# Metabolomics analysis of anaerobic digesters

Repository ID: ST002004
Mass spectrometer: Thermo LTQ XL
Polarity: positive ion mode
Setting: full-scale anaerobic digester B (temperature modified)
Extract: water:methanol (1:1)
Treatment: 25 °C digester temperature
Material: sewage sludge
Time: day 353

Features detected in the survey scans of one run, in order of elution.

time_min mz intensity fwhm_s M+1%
20.21 164.107 6.9e4 6 -
20.21 164.140 1.4e4 31 -
20.21 326.069 1.3e4 21 -
20.24 294.929 1.3e4 24 -
20.24 98.975 1.2e4 13 -
20.25 158.985 1.1e4 22 -
20.27 344.166 2.0e4 63 -
20.27 146.099 1.1e4 13 -
20.28 164.106 6.6e4 10 -
20.28 279.158 1.8e4 36 -
20.28 414.952 8.4e3 11 -
20.28 194.728 8.4e3 15 -
20.28 611.354 8.2e3 20 -
20.30 164.079 1.4e4 34 -
20.30 217.049 9.5e3 16 -
20.31 165.109 2.7e5 27 -
20.31 256.973 1.2e4 31 -
20.33 164.103 3.2e4 13 -
20.33 286.122 1.1e4 7 -
20.34 158.996 6.9e4 29 -
20.36 164.106 8.0e4 18 -
20.36 268.097 2.5e4 18 -
20.39 64.015 3.4e5 26 -
20.39 288.117 1.5e4 31 -
20.39 411.321 1.0e4 42 -
20.39 158.984 8.4e3 30 -
20.39 459.351 7.9e3 9 -
20.39 98.975 7.9e3 16 -
20.39 61.047 7.9e3 21 -
20.40 325.072 1.7e4 42 -
20.40 164.095 9.1e3 8 -
20.40 151.096 9.1e3 19 -
20.43 200.026 1.6e4 11 -
20.45 74.096 1.1e5 12 -
20.45 81.987 2.5e4 18 -
20.46 96.921 1.3e4 33 -
20.48 286.108 2.0e4 5 -
20.48 286.105 1.3e4 45 -
20.48 123.089 8.0e3 12 -
20.51 114.091 1.5e4 34 -
20.51 81.044 9.1e3 19 -
20.52 153.089 1.0e4 29 -
20.55 503.377 1.1e4 30 -
20.55 83.060 9.3e3 14 -
20.55 289.112 9.1e3 23 -
20.57 80.993 1.0e4 14 -
20.57 105.042 9.0e3 35 -
20.58 165.965 8.3e3 13 -
20.60 81.987 2.5e4 10 -
20.60 146.099 1.7e4 10 -
20.60 286.122 1.5e4 8 -
20.60 217.049 9.3e3 11 -
20.60 155.154 8.6e3 7 -
20.63 459.350 1.1e4 12 -
20.66 165.109 2.7e5 19 -
20.66 114.091 1.5e4 18 -
20.66 269.101 9.5e3 12 -
20.67 218.996 8.9e3 11 -
20.69 268.097 2.8e4 9 -
20.69 241.049 1.2e4 13 -
20.69 83.060 1.1e4 14 -
20.69 378.321 8.9e3 33 -
20.70 98.975 1.0e4 25 -
20.72 104.992 1.3e4 68 -
20.72 288.117 8.7e3 5 -
20.73 164.106 5.5e4 7 -
20.73 204.015 7.9e3 10 -
20.75 59.059 2.4e4 5 -
20.75 338.967 9.9e3 34 -
20.75 60.057 9.4e3 32 -
20.76 391.284 1.2e4 84 -
20.76 406.202 1.0e4 28 -
20.76 206.992 8.1e3 9 -
20.76 267.172 7.8e3 13 -
20.78 117.113 1.4e4 18 -
20.78 288.117 1.2e4 9 -
20.78 164.140 1.0e4 15 -
20.79 109.076 1.2e4 20 -
20.79 382.028 8.8e3 20 -
20.81 164.107 7.3e4 11 -
20.81 164.123 1.1e4 9 -
20.82 286.107 1.7e4 23 -
20.82 124.086 9.6e3 17 -
20.82 207.159 8.6e3 35 -
20.84 112.895 2.5e4 39 -
20.85 286.122 1.3e4 8 -
20.85 81.044 8.4e3 23 -
20.87 165.109 2.9e5 11 -
20.87 81.987 3.0e4 32 -
20.87 164.116 2.6e4 17 -
20.87 243.287 8.1e3 14 -
20.88 326.067 1.2e4 24 -
20.91 164.140 1.4e4 8 -
20.91 104.992 9.4e3 11 -
20.91 611.354 9.0e3 11 -
20.91 164.092 8.6e3 18 -
20.93 158.985 8.1e3 35 -
20.93 80.993 8.0e3 16 -
20.97 455.347 1.2e4 14 -
20.97 222.005 8.6e3 53 -
20.99 286.108 1.4e4 7 -
21.00 268.097 2.2e4 10 -
21.00 146.094 2.2e4 9 -
21.00 164.140 1.4e4 21 -
21.00 241.049 8.5e3 14 -
21.00 56.049 8.1e3 4 -
21.00 195.122 7.8e3 5 -
21.02 164.113 6.9e4 20 -
21.02 164.119 1.4e4 10 -
21.03 117.113 1.7e4 26 -
21.03 326.067 1.4e4 29 -
21.03 289.113 1.1e4 32 -
21.03 243.287 1.0e4 13 -
21.05 165.109 2.7e5 11 6
21.05 199.180 1.0e4 144 -
21.05 503.376 8.4e3 22 -
21.06 138.938 1.0e4 59 -
21.06 240.999 7.9e3 8 -
21.08 64.015 2.9e5 5 -
21.09 325.073 1.5e4 14 -
21.11 165.109 3.2e5 5 -
21.11 77.071 9.0e3 19 -
21.11 480.280 8.1e3 34 -
21.12 459.350 1.0e4 24 -
21.12 590.425 9.3e3 44 -
21.12 204.016 9.1e3 55 -
21.15 140.001 1.9e5 49 -
21.15 286.126 9.4e3 7 -
21.15 411.321 9.0e3 14 -
21.18 146.093 2.3e4 5 -
21.20 288.120 1.0e4 9 -
21.21 60.044 3.9e5 4 -
21.21 123.091 3.8e5 7 -
21.24 325.072 1.1e4 8 -
21.26 114.091 1.8e4 32 -
21.27 286.106 2.0e4 14 -
21.27 243.287 1.0e4 19 -
21.27 166.116 8.7e3 46 -
21.29 104.992 1.3e4 19 -
21.29 207.159 9.8e3 24 -
21.30 81.987 2.5e4 14 -
21.32 166.106 1.9e5 107 -
21.32 124.095 1.1e4 10 -
21.32 503.376 1.0e4 12 -
21.33 165.109 3.1e5 7 -
21.33 288.117 1.2e4 26 -
21.33 104.992 1.1e4 14 -
21.35 268.097 2.7e4 5 -
21.36 286.108 1.8e4 7 -
21.36 411.321 1.1e4 38 -
21.36 61.047 1.1e4 6 -
21.36 138.938 8.2e3 13 -
21.36 194.117 7.9e3 19 -
21.38 64.015 3.1e5 12 -
21.38 117.113 2.2e4 14 -
21.38 325.072 1.7e4 19 -
21.38 241.049 9.1e3 20 -
21.44 164.099 1.5e4 24 -
21.44 96.922 1.2e4 7 -
21.45 81.987 3.3e4 8 -
21.45 178.125 2.8e4 23 -
21.45 146.094 2.0e4 16 -
21.45 268.103 1.5e4 20 -
21.45 183.047 1.1e4 6 -
21.45 165.965 1.1e4 4 -
21.45 286.122 1.0e4 6 -
21.45 104.992 1.0e4 6 -
21.45 87.091 8.1e3 8 -
21.47 165.109 3.1e5 5 -
21.47 287.116 1.2e5 162 -
21.47 74.096 9.9e4 188 -
21.48 286.106 1.5e4 32 -
21.48 611.354 8.0e3 29 -
21.50 164.079 8.9e3 7 -
21.50 524.306 8.3e3 12 -
21.50 354.941 8.3e3 26 -
21.51 289.113 8.0e3 22 -
21.53 101.071 7.3e4 112 -
21.53 59.060 2.9e4 5 -
21.53 166.112 1.8e4 20 -
21.53 358.367 1.5e4 16 -
21.54 64.015 3.1e5 11 -
21.54 60.063 2.5e4 9 -
21.54 59.061 2.4e4 3 -
21.54 146.093 2.3e4 13 -
21.54 204.141 1.9e4 4 -
21.54 268.097 1.9e4 17 -
21.54 302.305 1.5e4 12 -
21.54 81.044 9.4e3 44 -
21.54 378.321 9.3e3 10 -
21.54 609.175 8.9e3 9 -
21.54 194.736 7.9e3 59 -
21.56 170.128 2.4e4 32 -
21.57 77.071 1.2e4 20 -
21.59 80.993 1.0e4 22 -
21.60 242.087 1.4e4 50 -
21.60 164.094 9.5e3 16 -
21.60 406.202 9.2e3 7 -
21.60 207.159 7.9e3 23 -
21.62 64.015 2.8e5 4 -
